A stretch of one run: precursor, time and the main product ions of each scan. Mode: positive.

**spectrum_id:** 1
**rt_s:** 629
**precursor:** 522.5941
|m/e|abundance|
|:-:|:-:|
|124.0897|5|
|183.1762|4|
|239.2336|12|
|267.2530|6|
|268.2977|12|
|270.3205|5|
|282.3166|4|
|296.3320|10|
|300.3291|8|
|301.3278|5|
|328.3530|10|
|352.3572|8|
|353.3576|4|
|354.3737|4|
|370.3758|5|
|417.2100|4|
|520.5807|19|
|522.5934|100|

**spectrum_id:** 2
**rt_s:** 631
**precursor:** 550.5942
|m/e|abundance|
|:-:|:-:|
|95.0850|3|
|123.1173|4|
|228.2770|3|
|242.2559|3|
|267.2671|43|
|268.2737|6|
|284.3299|10|
|296.2737|4|
|296.3323|38|
|297.3300|3|
|300.3344|6|
|507.5631|3|
|534.6021|4|
|535.6125|3|
|547.3499|3|
|548.0643|3|
|548.5942|7|
|550.5895|100|

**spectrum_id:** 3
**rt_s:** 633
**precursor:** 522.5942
|m/e|abundance|
|:-:|:-:|
|110.1004|5|
|177.0963|4|
|184.1896|4|
|267.2729|8|
|268.3033|11|
|269.2979|4|
|270.3114|8|
|271.3148|6|
|296.3290|18|
|300.3221|4|
|305.2049|4|
|328.3494|5|
|329.3589|11|
|334.3351|4|
|352.3545|12|
|370.3668|17|
|520.5757|17|
|522.5933|100|

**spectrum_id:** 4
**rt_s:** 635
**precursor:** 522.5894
|m/e|abundance|
|:-:|:-:|
|212.2366|7|
|267.2739|7|
|268.2947|11|
|270.2783|9|
|270.3156|8|
|271.3148|6|
|282.3151|10|
|284.3280|7|
|296.3321|18|
|329.3596|9|
|334.3496|6|
|352.3536|7|
|352.3932|7|
|354.3675|8|
|370.3664|12|
|506.5729|8|
|520.5837|14|
|522.5938|100|

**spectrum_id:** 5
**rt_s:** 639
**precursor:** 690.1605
|m/e|abundance|
|:-:|:-:|
|167.0569|83|
|169.0552|36|
|225.0440|100|
|226.0423|38|
|227.0418|51|
|239.0911|48|
|240.0973|66|
|241.0907|40|
|299.0622|41|
|301.0575|43|
|356.0710|37|
|357.0643|36|
|359.0271|55|
|360.0318|86|
|361.0262|95|
|362.0225|53|
|431.0866|54|
|690.1560|95|

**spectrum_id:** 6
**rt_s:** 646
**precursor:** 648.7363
|m/e|abundance|
|:-:|:-:|
|127.1438|5|
|197.1657|4|
|205.0873|4|
|328.3654|4|
|365.1918|4|
|373.9706|6|
|391.3340|5|
|469.3771|4|
|646.7196|13|
|648.7331|100|

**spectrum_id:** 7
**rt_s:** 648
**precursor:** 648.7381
|m/e|abundance|
|:-:|:-:|
|157.0671|4|
|217.0892|4|
|279.2112|4|
|282.2734|6|
|328.3506|9|
|339.4087|4|
|340.3988|4|
|352.3892|5|
|368.3819|4|
|371.4095|4|
|448.5070|4|
|457.0575|4|
|601.8385|4|
|633.6894|4|
|645.4778|3|
|646.7152|6|
|648.7324|100|

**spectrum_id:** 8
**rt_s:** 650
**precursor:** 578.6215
|m/e|abundance|
|:-:|:-:|
|101.0739|8|
|166.0550|5|
|193.0786|7|
|205.1979|6|
|254.2845|7|
|256.2602|7|
|270.3113|9|
|284.3022|6|
|292.2957|6|
|300.3243|20|
|301.3327|7|
|324.3656|15|
|326.3812|13|
|338.3779|6|
|560.6137|6|
|576.6169|8|
|576.6656|13|
|578.6220|100|

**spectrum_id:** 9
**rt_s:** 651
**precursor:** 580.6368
|m/e|abundance|
|:-:|:-:|
|139.1009|7|
|170.9819|7|
|282.2755|13|
|282.3181|20|
|284.2977|8|
|296.3435|9|
|297.3359|13|
|299.3062|9|
|300.3228|71|
|301.3309|26|
|323.3285|9|
|324.3626|15|
|338.3374|9|
|352.4008|13|
|356.3914|13|
|562.6426|7|
|578.6213|100|
|580.6296|53|

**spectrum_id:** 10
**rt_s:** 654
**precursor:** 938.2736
|m/e|abundance|
|:-:|:-:|
|167.0547|17|
|223.0683|24|
|237.0785|83|
|238.0808|18|
|239.0916|19|
|285.0107|16|
|297.0798|14|
|299.0586|45|
|303.0136|15|
|355.0703|100|
|356.0692|44|
|357.0656|17|
|359.0294|41|
|371.1025|57|
|372.0968|19|
|373.0742|14|
|429.0904|41|
|431.0881|14|

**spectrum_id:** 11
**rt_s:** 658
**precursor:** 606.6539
|m/e|abundance|
|:-:|:-:|
|225.0430|3|
|267.2613|4|
|284.2960|3|
|284.3315|4|
|285.3022|3|
|285.3309|4|
|286.2931|3|
|296.3311|12|
|323.3267|4|
|340.3968|3|
|350.3799|3|
|352.3705|4|
|355.3732|3|
|433.3449|3|
|435.2041|3|
|590.6530|6|
|591.6719|3|
|606.6559|100|

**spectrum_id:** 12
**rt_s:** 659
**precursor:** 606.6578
|m/e|abundance|
|:-:|:-:|
|169.8042|2|
|239.0966|3|
|267.2709|3|
|282.3125|2|
|284.2909|4|
|296.3364|6|
|324.3292|2|
|328.3643|5|
|340.3979|3|
|355.0704|5|
|356.3834|3|
|365.0011|2|
|370.3568|3|
|421.2931|2|
|589.6486|2|
|590.6600|3|
|604.6749|6|
|606.6533|100|

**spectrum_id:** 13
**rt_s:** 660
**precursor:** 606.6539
|m/e|abundance|
|:-:|:-:|
|149.0439|2|
|149.1349|2|
|257.2694|2|
|267.2636|3|
|282.3178|3|
|284.3327|4|
|285.3423|4|
|296.3358|4|
|323.3268|2|
|325.3280|2|
|328.3604|7|
|352.3958|3|
|353.3913|2|
|366.4052|2|
|401.0063|2|
|519.2612|2|
|603.4510|2|
|606.6532|100|

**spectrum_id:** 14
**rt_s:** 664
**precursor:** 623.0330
|m/e|abundance|
|:-:|:-:|
|204.9699|12|
|289.9355|12|
|300.3238|36|
|301.3003|11|
|301.3353|15|
|312.3611|11|
|331.9290|12|
|353.9411|11|
|393.9692|13|
|413.9890|11|
|455.9773|26|
|457.9796|10|
|477.9792|31|
|539.9982|41|
|558.0048|23|
|620.6464|26|
|620.6931|100|
|623.0266|61|

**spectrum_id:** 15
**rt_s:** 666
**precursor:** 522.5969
|m/e|abundance|
|:-:|:-:|
|210.2183|4|
|213.0043|4|
|268.2987|20|
|270.3157|9|
|285.3330|8|
|296.3237|9|
|298.3382|5|
|300.3199|5|
|324.3374|9|
|336.3688|5|
|338.3718|5|
|352.3581|5|
|357.3991|4|
|370.3614|6|
|392.4008|4|
|520.5435|6|
|520.5800|16|
|522.5948|100|

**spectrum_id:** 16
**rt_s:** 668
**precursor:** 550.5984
|m/e|abundance|
|:-:|:-:|
|95.0913|4|
|147.1131|3|
|267.2712|11|
|268.2751|3|
|282.3151|6|
|284.3249|5|
|293.3250|4|
|296.3314|39|
|297.3152|3|
|300.3163|5|
|326.3666|3|
|353.3596|3|
|534.5734|3|
|547.3452|3|
|548.5912|7|
|548.6559|4|
|550.5941|100|

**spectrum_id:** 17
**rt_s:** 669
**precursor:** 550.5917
|m/e|abundance|
|:-:|:-:|
|111.1172|4|
|240.2661|3|
|267.2682|9|
|268.2635|4|
|272.2881|4|
|282.3176|11|
|283.3351|4|
|284.3300|5|
|296.3295|25|
|297.3391|7|
|298.3011|4|
|300.3308|11|
|324.3243|3|
|340.3997|4|
|513.0479|4|
|534.6111|5|
|548.6312|7|
|550.5989|100|

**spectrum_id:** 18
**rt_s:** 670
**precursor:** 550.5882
|m/e|abundance|
|:-:|:-:|
|109.0996|3|
|137.1335|3|
|267.2638|13|
|270.3186|5|
|271.3143|3|
|281.1466|3|
|284.3261|3|
|296.3289|14|
|297.3340|6|
|298.3124|4|
|300.3293|5|
|307.1931|2|
|321.2454|3|
|324.3232|3|
|448.2965|3|
|534.5781|4|
|548.6173|9|
|550.5882|100|

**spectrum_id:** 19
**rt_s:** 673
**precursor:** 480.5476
|m/e|abundance|
|:-:|:-:|
|170.1858|4|
|209.0815|4|
|215.0608|4|
|225.0465|5|
|226.9523|4|
|228.2719|5|
|256.3077|4|
|258.2906|4|
|282.3134|4|
|285.3159|4|
|299.0270|3|
|300.3271|6|
|322.3385|4|
|338.3784|4|
|356.3553|6|
|356.3883|66|
|357.3874|6|
|480.5474|100|

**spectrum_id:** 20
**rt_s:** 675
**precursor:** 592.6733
|m/e|abundance|
|:-:|:-:|
|149.1328|1|
|151.1540|1|
|221.1091|1|
|270.3133|1|
|272.2939|1|
|284.3089|3|
|284.3354|3|
|300.2952|1|
|310.3073|3|
|311.3098|1|
|339.3797|1|
|340.3845|2|
|341.4099|2|
|356.3841|14|
|357.3893|3|
|590.0142|1|
|590.6414|6|
|592.6664|100|

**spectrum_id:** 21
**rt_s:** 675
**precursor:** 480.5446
|m/e|abundance|
|:-:|:-:|
|141.0995|10|
|156.1691|10|
|200.2388|9|
|228.2671|12|
|229.2674|12|
|280.3061|10|
|282.3140|14|
|283.3240|10|
|284.3232|8|
|286.3116|14|
|300.3275|22|
|317.1908|10|
|324.3305|9|
|338.3833|15|
|356.3965|100|
|357.3886|17|
|426.4764|11|
|478.5329|20|

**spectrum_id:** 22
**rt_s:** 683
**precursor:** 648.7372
|m/e|abundance|
|:-:|:-:|
|111.1248|7|
|142.1245|5|
|142.9443|6|
|149.1285|6|
|262.9818|4|
|311.3486|5|
|312.3344|5|
|323.3449|5|
|331.2383|6|
|338.3743|10|
|340.3909|15|
|574.5860|5|
|646.7262|7|
|647.0218|7|
|648.7332|100|

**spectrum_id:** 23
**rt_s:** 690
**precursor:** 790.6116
|m/e|abundance|
|:-:|:-:|
|121.1079|5|
|146.0267|4|
|184.0821|12|
|238.1116|4|
|301.2335|5|
|348.9620|4|
|420.2670|28|
|421.2741|5|
|587.5385|4|
|722.6271|100|
|723.4891|5|
|723.5586|5|
|723.6397|55|
|724.6151|11|
|724.6417|14|
|725.6384|5|

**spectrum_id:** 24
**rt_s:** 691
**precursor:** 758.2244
|m/e|abundance|
|:-:|:-:|
|167.0564|36|
|184.0742|100|
|185.0747|7|
|225.0430|26|
|239.0954|30|
|240.0952|7|
|281.0536|10|
|299.0632|70|
|300.0658|13|
|301.0623|10|
|344.9747|9|
|355.0682|12|
|356.0696|7|
|357.0643|6|
|359.0286|26|
|360.0236|9|
|415.0386|21|
|429.0881|9|

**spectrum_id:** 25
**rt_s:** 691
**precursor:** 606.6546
|m/e|abundance|
|:-:|:-:|
|254.2915|4|
|267.2684|6|
|268.2898|4|
|271.2298|4|
|285.3553|4|
|296.3220|4|
|298.3135|5|
|300.3246|5|
|328.3509|7|
|352.4006|5|
|353.3874|4|
|354.3696|9|
|355.0699|4|
|370.3436|4|
|446.1831|4|
|590.6646|7|
|604.6442|6|
|606.6549|100|

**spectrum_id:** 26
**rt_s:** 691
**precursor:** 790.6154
|m/e|abundance|
|:-:|:-:|
|274.1597|6|
|303.2169|6|
|380.2885|9|
|420.2072|6|
|420.2743|27|
|549.0962|6|
|609.4812|5|
|722.6239|100|
|722.7129|6|
|723.6319|63|
|724.6632|10|

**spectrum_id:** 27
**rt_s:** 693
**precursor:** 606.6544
|m/e|abundance|
|:-:|:-:|
|151.0806|5|
|267.2697|4|
|268.2859|4|
|282.2797|8|
|282.3214|5|
|284.3326|4|
|296.3343|6|
|299.3052|6|
|323.3547|3|
|328.3520|10|
|329.3581|6|
|352.3819|6|
|603.4091|3|
|604.6364|7|
|606.6532|100|

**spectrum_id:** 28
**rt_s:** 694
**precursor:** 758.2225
|m/e|abundance|
|:-:|:-:|
|167.0563|40|
|184.0733|93|
|221.0846|10|
|225.0425|42|
|239.0942|45|
|281.0546|13|
|285.0070|13|
|299.0616|100|
|300.0627|27|
|301.0582|12|
|355.0677|29|
|359.0269|63|
|360.0300|17|
|361.0264|11|
|415.0385|27|
|416.0371|12|
|429.0886|20|
|430.0930|14|

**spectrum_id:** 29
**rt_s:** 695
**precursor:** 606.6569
|m/e|abundance|
|:-:|:-:|
|95.0877|11|
|110.1055|4|
|142.1245|3|
|267.2773|3|
|284.3029|5|
|285.3003|3|
|296.3261|4|
|309.3417|3|
|323.3315|6|
|326.3327|3|
|328.3584|6|
|352.3975|5|
|370.3633|3|
|603.6245|4|
|606.6562|100|

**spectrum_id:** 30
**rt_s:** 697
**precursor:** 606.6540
|m/e|abundance|
|:-:|:-:|
|111.1228|40|
|115.9653|100|
|151.0852|54|
|151.1189|50|
|282.3201|48|
|296.3308|66|
|314.2884|43|
|323.3248|63|
|324.3438|39|
|325.3328|37|
|328.3637|59|
|352.3663|38|
|352.4029|48|
|354.3784|40|
|357.3991|39|
|520.5687|40|
|590.6461|41|
|604.6655|46|

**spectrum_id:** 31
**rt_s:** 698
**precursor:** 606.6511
|m/e|abundance|
|:-:|:-:|
|127.0881|4|
|184.8907|5|
|228.0644|5|
|267.2672|6|
|268.3069|5|
|282.3195|4|
|283.3080|4|
|296.3257|7|
|296.3543|5|
|298.3143|4|
|298.3528|6|
|325.2870|4|
|328.3552|9|
|354.3756|6|
|412.4477|4|
|590.6146|4|
|603.4073|5|
|606.6551|100|

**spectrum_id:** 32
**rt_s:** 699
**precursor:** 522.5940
|m/e|abundance|
|:-:|:-:|
|209.0695|6|
|218.9928|5|
|244.2589|5|
|267.2662|5|
|268.2992|11|
|270.3163|10|
|271.3205|8|
|285.3458|6|
|295.8935|6|
|296.3344|11|
|297.2746|5|
|300.3203|5|
|336.3720|5|
|356.3958|6|
|385.1377|6|
|464.5024|6|
|481.3885|6|
|522.5924|100|

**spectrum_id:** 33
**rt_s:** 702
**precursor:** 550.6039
|m/e|abundance|
|:-:|:-:|
|159.0825|16|
|193.1175|18|
|205.1183|20|
|223.1038|18|
|267.2700|26|
|270.3178|20|
|282.3126|36|
|284.3104|22|
|284.3383|16|
|296.3307|100|
|297.3386|31|
|298.3420|17|
|353.3924|24|
|356.3837|22|
|382.4010|17|
|534.6002|29|
|535.6048|21|
|548.6107|41|

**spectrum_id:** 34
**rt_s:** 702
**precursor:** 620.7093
|m/e|abundance|
|:-:|:-:|
|191.9597|9|
|284.3312|6|
|287.9460|7|
|300.2938|11|
|300.3313|32|
|301.3309|7|
|351.9544|12|
|393.9733|7|
|394.9719|7|
|415.9607|6|
|475.9931|12|
|476.9820|6|
|477.9855|23|
|494.0017|7|
|540.0060|42|
|540.9927|11|
|558.0256|15|
|620.7061|100|

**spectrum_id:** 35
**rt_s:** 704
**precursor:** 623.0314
|m/e|abundance|
|:-:|:-:|
|99.0829|15|
|123.0513|14|
|245.9424|21|
|300.2641|15|
|300.3237|80|
|301.3136|16|
|373.9582|15|
|393.9806|14|
|415.9870|20|
|455.9967|19|
|475.9965|22|
|477.9835|29|
|538.0435|15|
|540.0146|100|
|541.0226|22|
|558.0127|41|
|620.6917|94|
|621.4337|14|

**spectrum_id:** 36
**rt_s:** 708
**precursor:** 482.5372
|m/e|abundance|
|:-:|:-:|
|132.9857|5|
|172.1999|7|
|256.3005|8|
|261.0148|5|
|282.3171|7|
|284.3273|7|
|310.3438|32|
|311.3535|8|
|312.3672|19|
|313.3571|5|
|328.3567|84|
|329.3551|29|
|338.3762|12|
|354.4105|6|
|356.3841|32|
|424.2134|6|
|480.4919|9|
|480.5475|100|

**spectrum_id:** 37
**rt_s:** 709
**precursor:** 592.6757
|m/e|abundance|
|:-:|:-:|
|142.1244|1|
|266.9633|1|
|268.2969|1|
|275.0173|1|
|284.3374|1|
|297.1963|1|
|310.3138|1|
|338.3774|3|
|352.3467|1|
|356.3877|11|
|357.3910|3|
|380.3856|1|
|422.4572|1|
|525.3856|1|
|534.3069|1|
|589.5518|1|
|590.6748|5|
|592.6725|100|

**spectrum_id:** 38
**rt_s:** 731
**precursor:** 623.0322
|m/e|abundance|
|:-:|:-:|
|287.9462|8|
|289.9418|8|
|331.9565|10|
|351.9622|9|
|393.9710|18|
|413.9738|10|
|415.9736|16|
|455.9846|21|
|457.9852|7|
|475.9926|19|
|477.9871|37|
|478.9931|7|
|496.0002|5|
|540.0070|86|
|541.0076|11|
|558.0161|27|
|620.7018|24|
|623.0340|100|

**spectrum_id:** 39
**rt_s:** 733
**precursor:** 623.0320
|m/e|abundance|
|:-:|:-:|
|289.9419|9|
|290.9289|5|
|331.9516|14|
|351.9606|8|
|353.9517|6|
|393.9704|24|
|413.9781|16|
|415.9714|17|
|455.9860|22|
|457.9847|6|
|475.9917|18|
|477.9889|36|
|478.9822|5|
|540.0073|100|
|541.0110|9|
|558.0156|33|
|620.7054|8|
|623.0308|97|

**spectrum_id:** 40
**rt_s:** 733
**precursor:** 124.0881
|m/e|abundance|
|:-:|:-:|
|106.0665|6|
|107.0640|6|
|108.0859|7|
|121.0722|8|
|121.0927|6|
|124.0891|100|

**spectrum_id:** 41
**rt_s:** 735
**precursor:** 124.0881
|m/e|abundance|
|:-:|:-:|
|106.0695|2|
|107.0288|2|
|107.0445|3|
|107.0636|13|
|110.0861|2|
|121.0735|3|
|122.0986|4|
|124.0895|100|

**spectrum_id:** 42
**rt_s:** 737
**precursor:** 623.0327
|m/e|abundance|
|:-:|:-:|
|269.9330|7|
|287.9481|8|
|289.9430|10|
|309.9543|8|
|331.9546|14|
|351.9622|13|
|353.9558|7|
|393.9716|19|
|413.9769|12|
|414.9590|5|
|415.9737|16|
|455.9882|17|
|475.9956|26|
|477.9926|51|
|540.0082|100|
|541.0061|11|
|558.0193|33|
|623.0330|92|

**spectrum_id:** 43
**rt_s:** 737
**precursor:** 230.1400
|m/e|abundance|
|:-:|:-:|
|107.0612|11|
|124.0885|36|
|125.0920|7|
|132.0672|3|
|148.0864|33|
|149.0825|16|
|150.0804|4|
|172.0474|2|
|172.0915|10|
|188.1200|2|
|189.1114|19|
|190.0717|5|
|190.1147|6|
|191.1330|3|
|212.2311|3|
|215.1089|3|
|227.0441|2|
|230.1374|100|

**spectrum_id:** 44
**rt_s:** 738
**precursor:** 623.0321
|m/e|abundance|
|:-:|:-:|
|226.9526|8|
|289.9495|7|
|291.9435|5|
|331.9572|14|
|351.9565|6|
|393.9731|18|
|413.9836|11|
|415.9723|13|
|416.9710|5|
|455.9844|20|
|457.9894|5|
|475.9953|24|
|477.9912|27|
|478.9952|6|
|540.0101|80|
|541.0133|11|
|558.0200|32|
|623.0359|100|

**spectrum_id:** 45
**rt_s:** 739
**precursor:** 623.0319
|m/e|abundance|
|:-:|:-:|
|287.9485|5|
|289.9433|7|
|331.9547|9|
|351.9595|8|
|353.9560|5|
|373.9670|5|
|393.9681|24|
|413.9793|16|
|415.9733|16|
|455.9850|17|
|457.9863|6|
|475.9935|20|
|477.9902|37|
|540.0054|92|
|541.0090|11|
|558.0165|26|
|559.0228|6|
|623.0322|100|

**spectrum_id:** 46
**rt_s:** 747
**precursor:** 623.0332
|m/e|abundance|
|:-:|:-:|
|287.9464|5|
|290.9277|5|
|329.9586|5|
|331.9518|11|
|351.9579|6|
|353.9544|5|
|393.9714|24|
|395.9660|5|
|413.9755|15|
|415.9743|14|
|455.9850|18|
|457.9821|6|
|475.9932|25|
|477.9889|39|
|540.0062|100|
|541.0086|11|
|558.0164|31|
|623.0328|94|

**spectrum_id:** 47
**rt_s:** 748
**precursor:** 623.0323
|m/e|abundance|
|:-:|:-:|
|287.9494|4|
|289.9443|7|
|290.9287|5|
|331.9543|12|
|351.9605|8|
|393.9693|21|
|395.9649|4|
|413.9763|14|
|415.9716|14|
|455.9864|22|
|457.9819|7|
|475.9921|21|
|477.9889|38|
|478.9884|5|
|540.0052|96|
|541.0065|12|
|558.0149|33|
|623.0288|100|

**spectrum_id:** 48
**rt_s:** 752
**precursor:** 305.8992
|m/e|abundance|
|:-:|:-:|
|116.9722|7|
|123.1172|7|
|134.9863|7|
|140.9872|7|
|150.9849|16|
|172.8612|16|
|184.9173|7|
|202.8768|10|
|208.8842|9|
|224.8971|24|
|226.8928|100|
|246.8655|11|
|253.8943|10|
|254.8849|13|
|259.8842|9|
|264.8676|7|
|282.8820|9|
|290.1275|8|

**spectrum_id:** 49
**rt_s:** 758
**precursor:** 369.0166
|m/e|abundance|
|:-:|:-:|
|120.9828|31|
|124.0890|100|
|202.1136|67|
|210.9255|30|
|242.9543|29|
|247.9305|36|
|250.9406|54|
|266.9175|39|
|273.3090|34|
|303.1577|32|
|320.9843|38|
|327.1559|35|
|359.2436|36|

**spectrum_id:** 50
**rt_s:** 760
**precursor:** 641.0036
|m/e|abundance|
|:-:|:-:|
|312.8050|4|
|330.1554|5|
|332.9116|5|
|371.9735|4|
|435.9740|6|
|513.6629|5|
|517.7466|4|
|518.0077|9|
|540.0052|6|
|554.3678|4|
|561.7597|5|
|582.0109|6|
|602.0226|100|
|603.0388|19|
|616.6754|4|
|622.0294|9|
|623.0379|4|
|640.9998|11|

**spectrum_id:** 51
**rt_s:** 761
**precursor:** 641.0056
|m/e|abundance|
|:-:|:-:|
|165.9576|6|
|210.9276|6|
|227.9635|5|
|232.9333|7|
|330.9883|7|
|337.2068|8|
|423.9565|6|
|435.9715|6|
|442.4073|5|
|467.6932|5|
|486.2828|7|
|516.2989|9|
|576.9346|8|
|579.1824|7|
|582.0134|9|
|602.0184|100|
|603.0240|24|
|622.0301|9|

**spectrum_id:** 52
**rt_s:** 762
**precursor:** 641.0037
|m/e|abundance|
|:-:|:-:|
|250.9371|4|
|285.9398|3|
|330.1756|3|
|378.3330|5|
|456.0003|4|
|495.7335|4|
|517.9995|9|
|540.0082|5|
|542.9965|3|
|557.4163|3|
|566.7955|3|
|582.0214|7|
|595.7183|3|
|602.0267|100|
|603.0285|22|
|604.0280|6|
|622.0297|11|
|641.0048|10|

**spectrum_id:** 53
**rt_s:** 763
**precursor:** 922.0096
|m/e|abundance|
|:-:|:-:|
|162.0515|5|
|250.9245|6|
|269.1727|4|
|338.8096|5|
|404.8726|5|
|409.3247|5|
|586.7470|5|
|602.0370|6|
|622.0261|20|
|623.0465|11|
|625.8607|6|
|634.6401|6|
|678.0075|4|
|697.9551|5|
|705.9642|10|
|783.9577|4|
|790.0008|5|
|922.0148|100|

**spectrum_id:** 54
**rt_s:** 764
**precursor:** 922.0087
|m/e|abundance|
|:-:|:-:|
|95.0860|5|
|195.9887|4|
|232.9420|4|
|297.8658|4|
|305.2438|4|
|354.9063|5|
|455.9793|5|
|512.1390|4|
|582.3280|4|
|599.9242|5|
|604.7687|5|
|622.0261|25|
|623.0521|4|
|650.8118|4|
|721.9556|4|
|790.0131|4|
|900.1696|4|
|922.0076|100|

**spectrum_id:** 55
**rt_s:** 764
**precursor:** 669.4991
|m/e|abundance|
|:-:|:-:|
|215.0211|3|
|219.9983|3|
|291.9523|3|
|341.0007|3|
|412.8285|2|
|469.9217|3|
|538.0012|3|
|540.0096|11|
|563.7454|2|
|575.0768|2|
|602.0204|27|
|603.0215|3|
|622.0297|100|
|623.0376|10|
|624.0274|4|
|641.0142|6|
|641.5300|3|
|649.0132|3|

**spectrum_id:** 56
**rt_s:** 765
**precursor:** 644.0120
|m/e|abundance|
|:-:|:-:|
|113.0631|9|
|183.0728|7|
|287.9509|8|
|311.9237|8|
|379.0038|7|
|517.9932|9|
|519.0188|9|
|528.3762|8|
|538.0189|8|
|540.0106|20|
|562.0074|14|
|582.0179|19|
|602.0319|85|
|603.0134|32|
|622.0428|20|
|637.9566|10|
|641.0156|9|
|644.0207|100|

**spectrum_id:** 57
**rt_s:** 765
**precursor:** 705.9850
|m/e|abundance|
|:-:|:-:|
|282.8384|6|
|399.0284|5|
|419.2520|6|
|496.7628|5|
|552.2148|5|
|554.9185|5|
|562.0461|5|
|585.6621|5|
|585.8836|8|
|601.8586|5|
|602.0322|37|
|603.0264|6|
|622.0349|21|
|623.0306|5|
|644.0108|100|
|645.0081|11|
|657.9830|5|
|704.3992|7|

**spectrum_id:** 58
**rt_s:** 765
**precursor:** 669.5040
|m/e|abundance|
|:-:|:-:|
|226.0509|4|
|352.0309|4|
|477.9445|5|
|514.4333|5|
|540.0036|8|
|598.6124|4|
|602.0220|34|
|602.9957|5|
|603.0309|7|
|622.0303|100|
|623.0188|16|
|623.0645|14|
|624.0440|10|
|630.9675|4|
|637.9837|5|
|641.0173|5|
|641.4830|5|
|649.5130|5|

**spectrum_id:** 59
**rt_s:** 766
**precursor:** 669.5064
|m/e|abundance|
|:-:|:-:|
|155.0238|4|
|353.9595|4|
|359.0164|5|
|477.9971|5|
|492.7815|5|
|509.6993|5|
|520.0092|5|
|540.0071|13|
|582.0121|6|
|588.2227|4|
|602.0235|48|
|603.0165|12|
|603.0853|5|
|622.0341|100|
|623.0397|20|
|624.0235|8|
|638.9829|4|
|649.0015|5|

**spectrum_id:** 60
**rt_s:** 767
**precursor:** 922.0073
|m/e|abundance|
|:-:|:-:|
|159.1257|5|
|214.9099|4|
|263.8954|4|
|301.1411|11|
|501.5091|5|
|504.8140|4|
|542.8960|4|
|546.5022|4|
|572.3903|4|
|597.4117|4|
|598.9500|4|
|622.0352|34|
|635.7836|5|
|736.9164|5|
|764.8051|4|
|786.7401|4|
|789.9966|8|
|922.0093|100|

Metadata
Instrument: maXis
Study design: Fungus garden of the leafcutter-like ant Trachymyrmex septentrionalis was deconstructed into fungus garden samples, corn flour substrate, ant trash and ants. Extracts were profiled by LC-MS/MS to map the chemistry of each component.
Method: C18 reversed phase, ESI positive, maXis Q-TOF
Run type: blank
Project: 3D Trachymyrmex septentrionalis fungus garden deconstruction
